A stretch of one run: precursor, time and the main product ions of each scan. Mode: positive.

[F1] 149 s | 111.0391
|| mz || Height ||
|| 88.004 || 100 ||
|| 97.009 || 43 ||
|| 87.004 || 37 ||
|| 79.018 || 23 ||
|| 88.023 || 22 ||
|| 70.942 || 14 ||
|| 88.952 || 9 ||
|| 77.999 || 5 ||
|| 98.007 || 5 ||
|| 90.948 || 4 ||
|| 83.060 || 4 ||
|| 77.013 || 3 ||

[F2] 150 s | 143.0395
|| mz || Height ||
|| 120.023 || 100 ||
|| 79.018 || 55 ||
|| 97.008 || 32 ||
|| 88.023 || 26 ||
|| 84.960 || 12 ||
|| 70.013 || 11 ||
|| 78.997 || 9 ||
|| 102.013 || 6 ||
|| 102.970 || 3 ||
|| 120.981 || 2 ||
|| 119.960 || 1 ||
|| 97.029 || 1 ||
|| 137.971 || 1 ||

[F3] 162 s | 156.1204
|| mz || Height ||
|| 105.073 || 100 ||
|| 133.104 || 26 ||
|| 72.937 || 22 ||
|| 115.964 || 17 ||
|| 77.042 || 16 ||
|| 74.938 || 11 ||
|| 132.977 || 11 ||
|| 93.036 || 11 ||
|| 113.964 || 11 ||
|| 114.965 || 9 ||
|| 131.974 || 9 ||
|| 133.975 || 8 ||
|| 73.938 || 8 ||
|| 90.948 || 7 ||
|| 74.097 || 6 ||
|| 87.062 || 6 ||
|| 130.062 || 5 ||
|| 91.948 || 5 ||
|| 128.089 || 4 ||
|| 92.948 || 3 ||
|| 123.084 || 2 ||
|| 121.068 || 2 ||

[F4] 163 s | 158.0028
|| mz || Height ||
|| 125.002 || 100 ||
|| 97.008 || 61 ||
|| 106.992 || 38 ||
|| 78.997 || 14 ||
|| 128.950 || 3 ||
|| 146.961 || 3 ||
|| 95.086 || 2 ||
|| 135.945 || 2 ||
|| 158.003 || 2 ||
|| 153.956 || 2 ||
|| 148.019 || 1 ||
|| 120.023 || 1 ||
|| 72.937 || 1 ||

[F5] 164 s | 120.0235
|| mz || Height ||
|| 120.023 || 100 ||
|| 97.007 || 85 ||
|| 78.997 || 18 ||
|| 102.091 || 9 ||
|| 102.013 || 7 ||
|| 95.865 || 3 ||

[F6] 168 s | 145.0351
|| mz || Height ||
|| 122.019 || 100 ||
|| 121.966 || 15 ||
|| 97.008 || 13 ||
|| 78.997 || 3 ||
|| 104.008 || 2 ||
|| 145.035 || 2 ||
|| 84.960 || 2 ||
|| 103.956 || 1 ||

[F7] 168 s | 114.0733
|| mz || Height ||
|| 91.057 || 100 ||
|| 72.937 || 72 ||
|| 90.948 || 37 ||
|| 73.047 || 31 ||
|| 71.029 || 11 ||
|| 108.958 || 7 ||
|| 91.001 || 4 ||
|| 93.036 || 3 ||
|| 114.073 || 3 ||
|| 75.026 || 2 ||
|| 80.035 || 2 ||
|| 79.021 || 2 ||
|| 81.000 || 1 ||
|| 86.060 || 1 ||

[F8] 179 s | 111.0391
|| mz || Height ||
|| 88.004 || 100 ||
|| 97.009 || 61 ||
|| 87.004 || 34 ||
|| 79.018 || 31 ||
|| 88.023 || 20 ||
|| 77.013 || 9 ||
|| 70.942 || 9 ||
|| 70.013 || 5 ||
|| 89.002 || 5 ||
|| 90.947 || 4 ||
|| 94.950 || 3 ||

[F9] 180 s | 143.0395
|| mz || Height ||
|| 120.023 || 100 ||
|| 79.018 || 94 ||
|| 88.023 || 40 ||
|| 97.008 || 36 ||
|| 70.013 || 19 ||
|| 84.960 || 12 ||
|| 78.997 || 10 ||
|| 102.013 || 6 ||
|| 102.970 || 3 ||
|| 101.950 || 2 ||
|| 97.028 || 2 ||
|| 119.960 || 1 ||
|| 143.039 || 1 ||
|| 118.968 || 1 ||
|| 137.971 || 1 ||
|| 120.981 || 1 ||

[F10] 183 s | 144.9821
|| mz || Height ||
|| 122.019 || 100 ||
|| 121.966 || 22 ||
|| 97.008 || 14 ||
|| 78.997 || 3 ||
|| 84.960 || 2 ||
|| 104.009 || 2 ||
|| 103.955 || 2 ||
|| 81.014 || 1 ||
|| 99.003 || 1 ||

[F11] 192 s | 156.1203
|| mz || Height ||
|| 105.073 || 100 ||
|| 133.104 || 24 ||
|| 77.042 || 18 ||
|| 93.037 || 9 ||
|| 115.964 || 7 ||
|| 72.937 || 7 ||
|| 74.097 || 5 ||
|| 133.974 || 4 ||
|| 87.062 || 4 ||
|| 121.068 || 4 ||
|| 74.937 || 3 ||
|| 113.964 || 3 ||
|| 114.965 || 3 ||
|| 73.938 || 3 ||
|| 75.026 || 3 ||
|| 81.000 || 3 ||
|| 123.083 || 3 ||
|| 92.948 || 2 ||
|| 130.062 || 2 ||
|| 131.974 || 2 ||
|| 156.120 || 2 ||
|| 90.948 || 2 ||

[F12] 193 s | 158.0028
|| mz || Height ||
|| 125.002 || 100 ||
|| 97.008 || 58 ||
|| 106.992 || 38 ||
|| 78.997 || 17 ||
|| 107.070 || 6 ||
|| 128.951 || 2 ||
|| 146.961 || 2 ||
|| 148.019 || 2 ||
|| 116.961 || 2 ||
|| 90.948 || 1 ||
|| 153.955 || 1 ||
|| 72.937 || 1 ||

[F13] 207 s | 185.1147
|| mz || Height ||
|| 84.960 || 100 ||
|| 185.115 || 37 ||
|| 162.007 || 22 ||
|| 102.970 || 16 ||
|| 143.996 || 11 ||
|| 120.980 || 9 ||
|| 116.972 || 8 ||
|| 117.979 || 7 ||
|| 134.012 || 4 ||
|| 116.002 || 4 ||

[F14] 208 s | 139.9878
|| mz || Height ||
|| 74.097 || 100 ||
|| 116.972 || 20 ||
|| 116.966 || 10 ||
|| 114.089 || 10 ||
|| 98.984 || 4 ||
|| 80.945 || 3 ||

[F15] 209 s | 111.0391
|| mz || Height ||
|| 88.004 || 100 ||
|| 97.009 || 57 ||
|| 87.004 || 22 ||
|| 88.023 || 21 ||
|| 79.018 || 13 ||
|| 89.002 || 6 ||
|| 70.942 || 6 ||
|| 78.999 || 4 ||
|| 88.952 || 4 ||
|| 90.948 || 3 ||
|| 77.013 || 3 ||
|| 98.007 || 2 ||

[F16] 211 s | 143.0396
|| mz || Height ||
|| 79.018 || 100 ||
|| 120.024 || 65 ||
|| 88.023 || 43 ||
|| 97.008 || 21 ||
|| 70.013 || 20 ||
|| 84.960 || 7 ||
|| 78.997 || 6 ||
|| 102.013 || 3 ||
|| 102.970 || 2 ||
|| 97.029 || 2 ||
|| 143.039 || 2 ||
|| 137.971 || 2 ||
|| 101.950 || 2 ||
|| 118.968 || 1 ||
|| 119.960 || 1 ||

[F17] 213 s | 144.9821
|| mz || Height ||
|| 122.019 || 100 ||
|| 121.966 || 34 ||
|| 97.008 || 12 ||
|| 78.997 || 3 ||
|| 81.014 || 3 ||
|| 104.009 || 2 ||
|| 103.956 || 2 ||
|| 84.960 || 2 ||
|| 90.020 || 2 ||
|| 144.982 || 1 ||
|| 99.003 || 1 ||

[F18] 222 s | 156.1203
|| mz || Height ||
|| 105.073 || 100 ||
|| 133.104 || 21 ||
|| 77.042 || 17 ||
|| 93.037 || 11 ||
|| 115.964 || 5 ||
|| 87.062 || 5 ||
|| 121.068 || 3 ||
|| 72.937 || 3 ||
|| 74.938 || 3 ||
|| 75.026 || 2 ||
|| 81.000 || 2 ||
|| 115.094 || 2 ||
|| 133.974 || 2 ||
|| 128.089 || 2 ||
|| 74.097 || 2 ||
|| 96.995 || 2 ||
|| 123.083 || 2 ||
|| 130.063 || 2 ||
|| 114.965 || 1 ||
|| 113.964 || 1 ||
|| 90.948 || 1 ||

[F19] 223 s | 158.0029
|| mz || Height ||
|| 125.002 || 100 ||
|| 97.008 || 57 ||
|| 106.992 || 39 ||
|| 78.997 || 16 ||
|| 107.070 || 14 ||
|| 117.959 || 4 ||
|| 148.018 || 4 ||
|| 128.950 || 3 ||
|| 135.101 || 3 ||
|| 102.091 || 3 ||
|| 146.961 || 3 ||
|| 134.972 || 2 ||
|| 90.947 || 2 ||
|| 72.938 || 2 ||
|| 79.039 || 2 ||

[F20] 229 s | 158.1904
|| mz || Height ||
|| 125.002 || 100 ||
|| 158.190 || 99 ||
|| 97.008 || 63 ||
|| 106.992 || 41 ||
|| 128.950 || 15 ||
|| 78.997 || 14 ||
|| 117.960 || 13 ||
|| 146.961 || 12 ||
|| 107.070 || 12 ||
|| 135.945 || 9 ||
|| 76.933 || 7 ||
|| 72.937 || 6 ||
|| 153.956 || 6 ||
|| 90.948 || 6 ||
|| 71.086 || 5 ||
|| 125.961 || 5 ||
|| 88.968 || 4 ||
|| 135.970 || 3 ||
|| 134.972 || 3 ||
|| 120.023 || 3 ||
|| 135.101 || 2 ||
|| 89.939 || 2 ||

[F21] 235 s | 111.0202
|| mz || Height ||
|| 88.004 || 100 ||
|| 97.009 || 46 ||
|| 88.023 || 22 ||
|| 87.004 || 22 ||
|| 79.018 || 16 ||
|| 77.013 || 5 ||
|| 74.976 || 4 ||
|| 106.015 || 4 ||
|| 89.002 || 3 ||
|| 93.070 || 3 ||
|| 95.012 || 2 ||

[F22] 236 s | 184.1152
|| mz || Height ||
|| 95.016 || 100 ||
|| 161.099 || 73 ||
|| 81.070 || 69 ||
|| 79.021 || 50 ||
|| 93.037 || 37 ||
|| 77.006 || 28 ||
|| 84.960 || 17 ||
|| 101.950 || 14 ||
|| 137.971 || 10 ||
|| 119.960 || 7 ||
|| 75.026 || 7 ||
|| 81.001 || 5 ||
|| 83.085 || 5 ||
|| 155.981 || 4 ||
|| 76.923 || 4 ||
|| 132.976 || 4 ||
|| 179.110 || 3 ||
|| 85.101 || 3 ||

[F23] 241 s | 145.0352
|| mz || Height ||
|| 122.019 || 100 ||
|| 121.966 || 56 ||
|| 97.008 || 13 ||
|| 78.997 || 4 ||
|| 103.955 || 4 ||
|| 81.014 || 4 ||
|| 145.035 || 3 ||
|| 104.008 || 2 ||
|| 84.960 || 2 ||
|| 99.003 || 1 ||
|| 90.019 || 1 ||

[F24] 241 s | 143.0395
|| mz || Height ||
|| 79.018 || 100 ||
|| 88.023 || 44 ||
|| 120.024 || 26 ||
|| 70.013 || 18 ||
|| 97.008 || 9 ||
|| 84.960 || 3 ||
|| 78.997 || 2 ||
|| 102.013 || 1 ||
|| 91.027 || 1 ||
|| 97.028 || 1 ||
|| 101.950 || 1 ||
|| 85.018 || 1 ||

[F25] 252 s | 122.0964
|| mz || Height ||
|| 79.018 || 100 ||
|| 88.023 || 37 ||
|| 70.013 || 27 ||
|| 122.096 || 10 ||

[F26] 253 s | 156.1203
|| mz || Height ||
|| 105.073 || 100 ||
|| 133.104 || 20 ||
|| 77.042 || 16 ||
|| 93.037 || 11 ||
|| 87.063 || 5 ||
|| 115.964 || 4 ||
|| 121.068 || 3 ||
|| 81.000 || 3 ||
|| 75.026 || 3 ||
|| 74.938 || 2 ||
|| 123.083 || 2 ||
|| 115.093 || 2 ||
|| 128.089 || 2 ||
|| 96.995 || 2 ||
|| 72.937 || 1 ||
|| 133.974 || 1 ||
|| 74.097 || 1 ||

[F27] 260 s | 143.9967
|| mz || Height ||
|| 84.960 || 100 ||
|| 79.018 || 47 ||
|| 121.966 || 30 ||
|| 102.970 || 23 ||
|| 88.023 || 22 ||
|| 70.013 || 13 ||
|| 122.019 || 8 ||
|| 120.981 || 8 ||
|| 89.021 || 5 ||
|| 80.016 || 4 ||
|| 116.971 || 4 ||
|| 97.007 || 4 ||
|| 103.956 || 3 ||
|| 134.012 || 3 ||
|| 93.036 || 3 ||
|| 91.028 || 3 ||
|| 121.068 || 2 ||
|| 120.965 || 2 ||

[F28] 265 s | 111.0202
|| mz || Height ||
|| 88.004 || 100 ||
|| 97.009 || 48 ||
|| 87.004 || 19 ||
|| 79.018 || 6 ||
|| 77.013 || 4 ||
|| 78.999 || 2 ||
|| 74.976 || 2 ||
|| 106.015 || 2 ||
|| 102.956 || 2 ||
|| 89.002 || 2 ||
|| 72.937 || 2 ||
|| 100.011 || 2 ||
|| 70.013 || 2 ||

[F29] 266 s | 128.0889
|| mz || Height ||
|| 77.042 || 100 ||
|| 105.073 || 96 ||
|| 93.036 || 69 ||
|| 85.007 || 33 ||
|| 81.000 || 17 ||
|| 128.089 || 12 ||
|| 96.995 || 12 ||
|| 86.956 || 11 ||
|| 75.026 || 10 ||
|| 121.068 || 5 ||
|| 79.021 || 5 ||
|| 75.921 || 4 ||
|| 74.935 || 4 ||

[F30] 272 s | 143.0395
|| mz || Height ||
|| 79.018 || 100 ||
|| 88.023 || 41 ||
|| 70.013 || 19 ||
|| 120.023 || 17 ||
|| 97.008 || 7 ||
|| 84.960 || 3 ||
|| 97.028 || 1 ||
|| 78.997 || 1 ||
|| 91.027 || 1 ||

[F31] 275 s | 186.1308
|| mz || Height ||
|| 163.115 || 100 ||
|| 79.021 || 77 ||
|| 93.037 || 66 ||
|| 95.016 || 42 ||
|| 84.960 || 39 ||
|| 75.026 || 18 ||
|| 77.005 || 16 ||
|| 107.052 || 15 ||
|| 145.103 || 13 ||
|| 81.000 || 13 ||
|| 74.096 || 11 ||
|| 135.007 || 11 ||
|| 102.970 || 10 ||
|| 135.084 || 9 ||
|| 96.995 || 8 ||
|| 156.135 || 7 ||

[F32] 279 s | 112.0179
|| mz || Height ||
|| 89.002 || 100 ||
|| 98.007 || 53 ||
|| 88.004 || 18 ||
|| 70.942 || 14 ||
|| 77.013 || 8 ||
|| 97.009 || 7 ||
|| 88.952 || 7 ||
|| 107.012 || 5 ||
|| 79.997 || 3 ||
|| 102.034 || 3 ||

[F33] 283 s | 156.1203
|| mz || Height ||
|| 105.073 || 100 ||
|| 133.104 || 21 ||
|| 77.042 || 18 ||
|| 93.037 || 11 ||
|| 87.062 || 5 ||
|| 121.068 || 3 ||
|| 115.964 || 3 ||
|| 75.026 || 3 ||
|| 81.000 || 3 ||
|| 128.089 || 2 ||
|| 123.084 || 2 ||
|| 74.938 || 2 ||
|| 115.094 || 2 ||
|| 133.975 || 2 ||
|| 96.995 || 2 ||
|| 72.937 || 1 ||
|| 79.021 || 1 ||

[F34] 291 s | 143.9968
|| mz || Height ||
|| 84.960 || 100 ||
|| 121.966 || 90 ||
|| 79.018 || 50 ||
|| 88.023 || 25 ||
|| 102.970 || 20 ||
|| 120.964 || 13 ||
|| 116.972 || 12 ||
|| 70.013 || 8 ||
|| 122.019 || 8 ||
|| 120.981 || 7 ||
|| 91.027 || 7 ||
|| 93.037 || 6 ||
|| 103.955 || 5 ||
|| 117.980 || 5 ||
|| 80.016 || 5 ||
|| 120.023 || 3 ||
|| 140.845 || 2 ||
|| 125.986 || 2 ||

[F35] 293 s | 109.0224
|| mz || Height ||
|| 87.004 || 100 ||
|| 86.006 || 72 ||
|| 77.999 || 12 ||
|| 77.001 || 10 ||
|| 96.009 || 9 ||
|| 74.998 || 8 ||
|| 81.070 || 7 ||
|| 72.937 || 5 ||
|| 71.940 || 5 ||
|| 95.012 || 5 ||
|| 88.952 || 4 ||
|| 79.054 || 4 ||
|| 90.948 || 3 ||
|| 85.007 || 3 ||
|| 85.945 || 2 ||

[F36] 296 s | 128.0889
|| mz || Height ||
|| 105.073 || 100 ||
|| 77.042 || 95 ||
|| 93.037 || 46 ||
|| 85.007 || 29 ||
|| 81.000 || 19 ||
|| 75.026 || 12 ||
|| 96.995 || 9 ||
|| 128.089 || 9 ||
|| 79.021 || 7 ||
|| 94.012 || 5 ||
|| 86.956 || 5 ||
|| 95.016 || 4 ||
|| 87.062 || 4 ||
|| 86.964 || 3 ||
|| 83.085 || 3 ||
|| 104.951 || 3 ||

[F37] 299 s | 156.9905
|| mz || Height ||
|| 115.964 || 100 ||
|| 105.073 || 66 ||
|| 74.938 || 55 ||
|| 106.072 || 46 ||
|| 133.975 || 43 ||
|| 106.077 || 30 ||
|| 92.948 || 23 ||
|| 134.107 || 22 ||
|| 77.042 || 21 ||
|| 78.041 || 13 ||
|| 93.037 || 11 ||
|| 133.104 || 6 ||
|| 94.036 || 6 ||
|| 116.972 || 5 ||
|| 78.045 || 4 ||
|| 81.000 || 4 ||
|| 87.063 || 4 ||
|| 110.959 || 3 ||
|| 76.026 || 2 ||
|| 129.089 || 2 ||
|| 88.062 || 2 ||
|| 128.089 || 2 ||

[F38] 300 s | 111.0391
|| mz || Height ||
|| 88.004 || 100 ||
|| 97.009 || 61 ||
|| 87.004 || 15 ||
|| 89.002 || 7 ||
|| 79.018 || 4 ||
|| 78.999 || 3 ||
|| 98.007 || 2 ||
|| 72.937 || 2 ||
|| 106.015 || 2 ||
|| 96.009 || 2 ||
|| 70.942 || 2 ||
|| 90.948 || 2 ||
|| 77.999 || 2 ||
|| 88.952 || 1 ||
|| 77.013 || 1 ||
|| 102.956 || 1 ||
|| 100.011 || 1 ||

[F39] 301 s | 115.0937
|| mz || Height ||
|| 77.042 || 100 ||
|| 71.029 || 88 ||
|| 93.037 || 60 ||
|| 92.000 || 42 ||
|| 105.073 || 33 ||
|| 81.000 || 20 ||
|| 74.938 || 18 ||
|| 96.995 || 16 ||
|| 72.028 || 14 ||
|| 80.035 || 10 ||
|| 92.948 || 10 ||
|| 79.021 || 9 ||
|| 75.026 || 9 ||
|| 82.994 || 8 ||
|| 72.937 || 8 ||
|| 73.938 || 7 ||
|| 92.999 || 6 ||
|| 100.057 || 5 ||
|| 91.001 || 5 ||
|| 100.024 || 5 ||
|| 95.016 || 4 ||
|| 90.948 || 4 ||

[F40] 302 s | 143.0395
|| mz || Height ||
|| 79.018 || 100 ||
|| 88.023 || 42 ||
|| 70.013 || 20 ||
|| 120.023 || 10 ||
|| 97.008 || 3 ||
|| 84.960 || 2 ||
|| 118.967 || 2 ||
|| 97.028 || 1 ||

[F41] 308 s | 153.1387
|| mz || Height ||
|| 153.139 || 100 ||
|| 89.002 || 16 ||
|| 111.968 || 9 ||
|| 70.942 || 8 ||
|| 98.007 || 7 ||
|| 129.979 || 5 ||
|| 88.953 || 4 ||
|| 71.940 || 3 ||
|| 100.014 || 3 ||
|| 88.004 || 3 ||
|| 117.960 || 2 ||
|| 101.011 || 2 ||
|| 112.967 || 2 ||
|| 111.081 || 2 ||
|| 112.018 || 2 ||
|| 140.975 || 1 ||
|| 97.009 || 1 ||
|| 102.022 || 1 ||
|| 135.970 || 1 ||
|| 130.017 || 1 ||
|| 93.033 || 1 ||
|| 79.997 || 1 ||

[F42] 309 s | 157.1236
|| mz || Height ||
|| 115.964 || 100 ||
|| 105.073 || 75 ||
|| 74.938 || 55 ||
|| 102.091 || 53 ||
|| 106.072 || 47 ||
|| 133.974 || 42 ||
|| 106.077 || 41 ||
|| 92.948 || 25 ||
|| 134.106 || 21 ||
|| 77.042 || 19 ||
|| 78.041 || 16 ||
|| 93.037 || 14 ||
|| 94.036 || 9 ||
|| 133.104 || 9 ||
|| 125.003 || 8 ||
|| 78.045 || 5 ||
|| 97.008 || 5 ||
|| 81.000 || 4 ||
|| 110.959 || 4 ||
|| 107.070 || 3 ||
|| 106.992 || 3 ||
|| 82.000 || 3 ||

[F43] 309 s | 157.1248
|| mz || Height ||
|| 115.964 || 100 ||
|| 102.091 || 67 ||
|| 105.073 || 65 ||
|| 74.938 || 57 ||
|| 106.072 || 45 ||
|| 133.974 || 40 ||
|| 106.077 || 31 ||
|| 92.948 || 22 ||
|| 134.107 || 20 ||
|| 77.042 || 19 ||
|| 125.002 || 10 ||
|| 78.041 || 10 ||
|| 93.037 || 10 ||
|| 133.104 || 10 ||
|| 94.036 || 8 ||
|| 97.008 || 7 ||
|| 116.972 || 5 ||
|| 78.045 || 5 ||
|| 106.992 || 4 ||
|| 110.959 || 4 ||
|| 75.026 || 4 ||
|| 81.000 || 3 ||

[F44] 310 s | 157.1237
|| mz || Height ||
|| 115.964 || 100 ||
|| 102.091 || 93 ||
|| 105.073 || 75 ||
|| 74.938 || 52 ||
|| 106.072 || 51 ||
|| 133.975 || 43 ||
|| 106.077 || 30 ||
|| 92.948 || 23 ||
|| 134.106 || 18 ||
|| 77.042 || 17 ||
|| 93.037 || 12 ||
|| 78.041 || 11 ||
|| 125.002 || 11 ||
|| 133.104 || 9 ||
|| 94.036 || 7 ||
|| 97.008 || 6 ||
|| 116.972 || 4 ||
|| 107.070 || 4 ||
|| 116.107 || 4 ||
|| 106.992 || 4 ||
|| 87.062 || 4 ||
|| 78.045 || 3 ||

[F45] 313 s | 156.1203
|| mz || Height ||
|| 105.073 || 100 ||
|| 133.104 || 21 ||
|| 77.042 || 16 ||
|| 93.037 || 12 ||
|| 87.062 || 5 ||
|| 115.964 || 5 ||
|| 121.068 || 3 ||
|| 81.000 || 3 ||
|| 75.026 || 3 ||
|| 128.089 || 2 ||
|| 133.975 || 2 ||
|| 74.938 || 2 ||
|| 123.083 || 2 ||
|| 96.995 || 2 ||
|| 115.094 || 2 ||
|| 72.937 || 1 ||

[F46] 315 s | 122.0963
|| mz || Height ||
|| 79.018 || 100 ||
|| 88.023 || 34 ||
|| 70.013 || 28 ||
|| 122.096 || 10 ||

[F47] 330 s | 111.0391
|| mz || Height ||
|| 88.004 || 100 ||
|| 97.010 || 55 ||
|| 87.004 || 9 ||
|| 89.002 || 6 ||
|| 79.018 || 4 ||
|| 78.999 || 4 ||
|| 98.007 || 4 ||
|| 106.015 || 3 ||
|| 77.013 || 2 ||
|| 93.070 || 1 ||
|| 70.942 || 1 ||

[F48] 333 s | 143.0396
|| mz || Height ||
|| 79.018 || 100 ||
|| 88.023 || 40 ||
|| 70.013 || 20 ||
|| 120.024 || 6 ||
|| 97.008 || 2 ||
|| 84.960 || 2 ||
|| 118.967 || 1 ||
|| 97.028 || 1 ||
|| 91.027 || 1 ||

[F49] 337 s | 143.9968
|| mz || Height ||
|| 84.960 || 100 ||
|| 121.966 || 80 ||
|| 79.018 || 63 ||
|| 88.023 || 33 ||
|| 102.970 || 18 ||
|| 116.972 || 18 ||
|| 120.965 || 12 ||
|| 70.013 || 10 ||
|| 120.981 || 8 ||
|| 103.955 || 8 ||
|| 122.019 || 7 ||
|| 117.980 || 6 ||
|| 80.016 || 5 ||
|| 91.027 || 5 ||
|| 89.021 || 3 ||
|| 134.013 || 3 ||

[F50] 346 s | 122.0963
|| mz || Height ||
|| 79.018 || 100 ||
|| 88.023 || 32 ||
|| 70.013 || 26 ||
|| 122.096 || 10 ||

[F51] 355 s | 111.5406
|| mz || Height ||
|| 88.004 || 100 ||
|| 89.002 || 53 ||
|| 97.009 || 51 ||
|| 98.007 || 28 ||
|| 79.018 || 3 ||
|| 106.015 || 3 ||
|| 70.942 || 2 ||
|| 79.996 || 2 ||
|| 77.013 || 2 ||
|| 100.011 || 2 ||
|| 103.009 || 1 ||
|| 74.975 || 1 ||
|| 90.004 || 1 ||
|| 88.953 || 1 ||

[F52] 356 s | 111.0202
|| mz || Height ||
|| 88.004 || 100 ||
|| 97.009 || 55 ||
|| 87.004 || 8 ||
|| 78.999 || 3 ||
|| 106.015 || 3 ||
|| 79.018 || 2 ||
|| 98.962 || 2 ||
|| 102.956 || 1 ||
|| 89.002 || 1 ||

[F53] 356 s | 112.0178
|| mz || Height ||
|| 89.002 || 100 ||
|| 98.007 || 52 ||
|| 88.004 || 9 ||
|| 70.942 || 7 ||
|| 100.011 || 5 ||
|| 77.013 || 5 ||
|| 97.009 || 4 ||
|| 71.941 || 2 ||
|| 88.952 || 2 ||
|| 89.951 || 2 ||
|| 81.964 || 2 ||
|| 97.896 || 1 ||

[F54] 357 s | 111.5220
|| mz || Height ||
|| 88.004 || 100 ||
|| 89.002 || 54 ||
|| 97.009 || 54 ||
|| 98.007 || 34 ||
|| 79.018 || 3 ||
|| 100.011 || 3 ||
|| 70.942 || 3 ||
|| 78.999 || 2 ||
|| 79.997 || 1 ||
|| 102.956 || 1 ||
|| 107.012 || 1 ||
|| 88.952 || 1 ||

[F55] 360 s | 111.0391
|| mz || Height ||
|| 88.004 || 100 ||
|| 97.010 || 46 ||
|| 89.002 || 7 ||
|| 87.004 || 7 ||
|| 106.015 || 3 ||
|| 98.007 || 3 ||
|| 78.999 || 2 ||
|| 79.018 || 2 ||
|| 72.937 || 1 ||
|| 96.009 || 1 ||
|| 87.009 || 1 ||
|| 98.961 || 1 ||
|| 102.956 || 1 ||

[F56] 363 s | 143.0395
|| mz || Height ||
|| 79.018 || 100 ||
|| 88.023 || 43 ||
|| 70.013 || 20 ||
|| 120.024 || 5 ||
|| 97.008 || 2 ||
|| 84.960 || 2 ||
|| 118.968 || 2 ||
|| 97.028 || 2 ||
|| 91.028 || 1 ||
|| 137.971 || 1 ||
|| 101.950 || 1 ||

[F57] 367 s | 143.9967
|| mz || Height ||
|| 121.966 || 100 ||
|| 84.960 || 99 ||
|| 79.018 || 67 ||
|| 88.023 || 28 ||
|| 116.972 || 21 ||
|| 102.970 || 17 ||
|| 120.965 || 12 ||
|| 120.981 || 11 ||
|| 70.013 || 9 ||
|| 103.956 || 7 ||
|| 80.016 || 6 ||
|| 122.019 || 6 ||
|| 116.002 || 5 ||
|| 117.980 || 4 ||
|| 91.028 || 4 ||
|| 89.021 || 4 ||
|| 134.012 || 3 ||
|| 97.007 || 3 ||
|| 98.961 || 3 ||

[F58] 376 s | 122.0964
|| mz || Height ||
|| 79.018 || 100 ||
|| 88.023 || 35 ||
|| 70.013 || 27 ||
|| 122.096 || 11 ||

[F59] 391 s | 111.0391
|| mz || Height ||
|| 88.004 || 100 ||
|| 97.010 || 47 ||
|| 98.007 || 5 ||
|| 89.002 || 5 ||
|| 87.004 || 3 ||
|| 106.015 || 2 ||
|| 78.999 || 2 ||
|| 79.018 || 1 ||
|| 93.070 || 1 ||

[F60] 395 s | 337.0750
|| mz || Height ||
|| 337.071 || 100 ||
|| 119.808 || 5 ||
|| 75.237 || 4 ||

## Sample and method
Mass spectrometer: Q Exactive
Method: Q Exactive, Scherzo column
Run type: standard
Dataset: Fungal symbiont annotation validation
